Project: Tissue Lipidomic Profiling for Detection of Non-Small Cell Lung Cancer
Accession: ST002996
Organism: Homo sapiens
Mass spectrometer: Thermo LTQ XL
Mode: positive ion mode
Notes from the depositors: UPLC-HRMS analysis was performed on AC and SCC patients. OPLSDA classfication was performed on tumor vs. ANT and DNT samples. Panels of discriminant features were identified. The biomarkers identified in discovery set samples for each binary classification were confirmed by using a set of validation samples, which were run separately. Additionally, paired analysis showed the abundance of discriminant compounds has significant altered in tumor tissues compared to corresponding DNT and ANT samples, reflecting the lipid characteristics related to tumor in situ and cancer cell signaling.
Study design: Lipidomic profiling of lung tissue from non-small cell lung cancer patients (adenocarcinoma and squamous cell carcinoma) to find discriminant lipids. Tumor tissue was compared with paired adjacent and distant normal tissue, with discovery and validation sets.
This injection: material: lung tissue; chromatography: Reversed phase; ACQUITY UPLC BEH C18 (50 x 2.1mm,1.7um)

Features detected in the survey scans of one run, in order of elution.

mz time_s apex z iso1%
102.7542 937 2.6e6 - -
1022.8953 937 1.2e6 - -
990.8327 937 1.2e6 1 84
105.4210 937 1.1e6 - -
969.7288 937 9.8e5 - -
722.5282 937 7.8e5 - -
955.7709 938 3.3e6 1 54
865.7249 938 2.3e6 1 54
407.3326 938 1.9e6 - -
953.7558 938 1.8e6 1 75
205.0682 938 1.4e6 - -
1124.9052 938 1.4e6 1 78
1150.9214 938 1.0e6 1 66
808.7382 939 5.7e6 1 52
892.7426 939 1.6e6 - -
716.6331 939 1.2e6 - -
992.8562 939 1.2e6 - -
105.6449 939 9.8e5 - -
330.3366 939 8.8e5 - -
102.9771 939 8.1e5 - -
945.7298 940 4.4e6 1 61
1028.8508 940 2.1e6 1 59
695.5727 940 2.0e6 1 56
891.7399 940 1.6e6 - -
929.7560 942 1.1e7 1 68
671.5730 942 9.4e6 1 48
680.4796 942 8.0e6 1 44
161.1323 942 4.8e6 - -
147.1167 942 4.1e6 - -
102.7544 942 3.4e6 - -
175.1480 942 3.3e6 - -
243.2107 942 2.7e6 - -
102.8659 942 2.3e6 - -
381.0791 942 1.8e6 - -
555.1702 942 1.8e6 - -
259.2419 942 1.7e6 - -
257.2261 942 1.6e6 - -
219.2106 942 1.4e6 - -
189.1637 942 1.4e6 - -
233.2262 942 1.3e6 - -
201.1637 942 1.3e6 - -
215.1794 942 1.3e6 - -
119.0857 942 1.1e6 - -
131.0855 942 1.0e6 - -
145.1012 942 1.0e6 - -
273.2576 942 8.9e5 - -
628.3746 942 8.0e5 - -
1017.9356 943 5.0e6 1 81
386.3779 943 4.0e6 1 26
135.1168 943 2.2e6 - -
649.5911 943 2.0e6 1 57
203.1793 943 1.9e6 - -
149.1324 943 1.8e6 - -
133.1012 943 1.5e6 - -
247.2419 943 1.3e6 - -
893.8307 943 1.3e6 - -
287.2732 943 1.3e6 - -
827.7102 944 3.6e6 1 50
692.6307 944 3.3e6 1 65
297.2423 944 8.7e5 - -
100.3101 945 3.4e6 - -
549.4874 945 3.3e6 1 38
1138.9187 945 1.5e6 - -
843.6836 945 1.1e6 - -
666.4635 945 1.1e6 - -
629.5489 945 8.1e5 - -
978.8342 946 1.1e7 1 65
796.7385 946 1.1e7 1 65
1004.8479 946 5.6e6 1 70
1051.9146 946 4.3e6 1 74
1077.9307 946 4.2e6 1 58
100.0857 946 3.8e6 - -
910.8575 946 2.5e6 1 38
225.1969 946 1.7e6 - -
100.6383 946 1.4e6 - -
523.4717 946 1.1e6 - -
100.7494 946 9.4e5 - -
225.4481 946 9.2e5 - -
942.8441 947 1.0e7 - -
857.7581 947 3.6e6 1 77
100.1968 947 3.0e6 - -
218.6933 947 2.7e6 2 24
218.9441 947 1.7e6 - -
552.5072 947 1.6e6 - -
884.8414 947 1.3e6 - -
140.0689 947 7.7e5 - -
869.6996 949 4.5e6 1 50
884.7782 949 2.1e6 - -
1025.8960 949 1.5e6 - -
874.0801 949 1.4e6 1 80
723.5104 949 1.3e6 - -
900.0616 949 8.9e5 - -
883.7735 950 2.1e6 - -
898.7150 950 1.3e6 - -
263.2369 950 1.0e6 - -
924.7309 950 8.5e5 - -
977.8348 951 4.1e6 - -
718.6480 951 1.1e6 - -
100.7498 951 8.5e5 - -
671.5729 952 9.9e5 - -
573.4880 952 9.3e5 - -
102.9783 953 2.1e6 - -
787.6677 953 7.8e5 - -
1050.9267 954 2.3e6 - -
994.8755 954 9.0e5 - -
836.7699 955 9.7e6 1 58
914.8158 955 7.6e6 - -
810.7536 955 6.0e6 1 51
867.7395 955 2.2e6 1 62
841.7249 955 1.1e6 1 58
748.5435 955 1.0e6 - -
722.5078 955 8.8e5 - -
909.7290 955 8.3e5 - -
851.7107 955 8.0e5 - -
893.7559 957 3.0e6 1 80
957.7876 957 2.5e6 1 70
992.8512 957 1.1e6 1 85
973.7598 957 8.2e5 1 82
908.8075 958 3.2e6 1 69
968.8611 958 3.0e6 1 76
443.4206 958 2.8e6 - -
940.8311 958 2.4e6 - -
205.0682 958 1.9e6 - -
736.5415 958 9.3e5 - -
931.7713 959 9.2e6 1 69
947.7459 959 3.9e6 1 66
102.9784 959 3.1e6 - -
883.7946 959 2.9e6 - -
967.8440 959 2.6e6 - -
1030.8646 959 2.2e6 1 64
103.0898 959 2.1e6 - -
625.5184 959 1.1e6 - -
722.5281 959 9.5e5 - -
526.2932 959 8.0e5 - -
886.8576 960 2.4e6 1 85
856.7774 960 1.6e6 - -
912.8726 961 2.3e6 1 67
868.8482 961 8.9e5 - -
327.0781 961 8.5e5 - -
100.4229 962 1.0e7 - -
944.8608 962 8.2e6 - -
1079.9447 962 3.3e6 1 78
100.4213 962 2.1e6 - -
970.8798 962 1.8e6 - -
682.4857 962 1.2e6 - -
103.3131 962 8.2e5 - -
923.7455 964 9.8e6 1 61
943.8436 964 9.3e6 - -
980.8494 964 7.5e6 1 59
668.6332 964 6.3e6 1 56
1006.8638 964 4.8e6 1 56
100.5347 964 3.7e6 - -
665.4597 964 3.4e6 1 19
877.8413 964 2.0e6 - -
1019.9508 964 1.9e6 1 80
147.1167 964 1.8e6 - -
161.1324 964 1.7e6 - -
219.1971 964 1.7e6 - -
386.3777 964 1.6e6 - -
103.2022 964 1.4e6 - -
225.7010 964 1.2e6 - -
219.4481 964 1.1e6 - -
203.1793 964 9.4e5 - -
100.6459 964 8.8e5 - -
149.1324 964 8.5e5 - -
243.2106 964 8.3e5 - -
871.7140 965 4.1e6 1 62
1053.9281 965 2.0e6 1 52
100.8623 965 1.2e6 - -
860.8412 965 1.0e6 - -
100.9737 965 8.3e5 - -
551.5031 966 8.4e6 1 37
858.7890 966 1.9e6 - -
502.2924 967 5.4e6 1 27
884.8041 967 1.9e6 - -
846.7042 967 1.6e6 - -
960.8880 967 1.4e6 - -
444.4065 967 1.0e6 - -
634.5405 967 7.6e5 - -
933.7849 968 3.0e6 1 61
724.5286 968 1.6e6 1 61
428.3372 968 1.2e6 - -
832.7743 968 8.2e5 - -
829.7252 969 8.9e6 1 60
886.8206 971 9.9e5 - -
844.7406 971 8.9e5 - -
864.8008 972 9.9e6 1 69
954.8468 972 9.8e6 1 63
845.6988 972 2.3e6 - -
860.8065 972 2.2e6 1 76
895.7710 972 2.0e6 - -
834.7900 972 1.4e6 1 65
959.8028 972 1.3e6 1 61
838.7852 973 6.4e6 1 50
604.6024 973 2.3e6 1 37
869.7567 973 1.2e6 - -
893.6975 973 8.1e5 - -
857.7379 974 6.3e6 1 55
910.8218 974 1.7e6 1 75
791.5620 974 1.1e6 - -
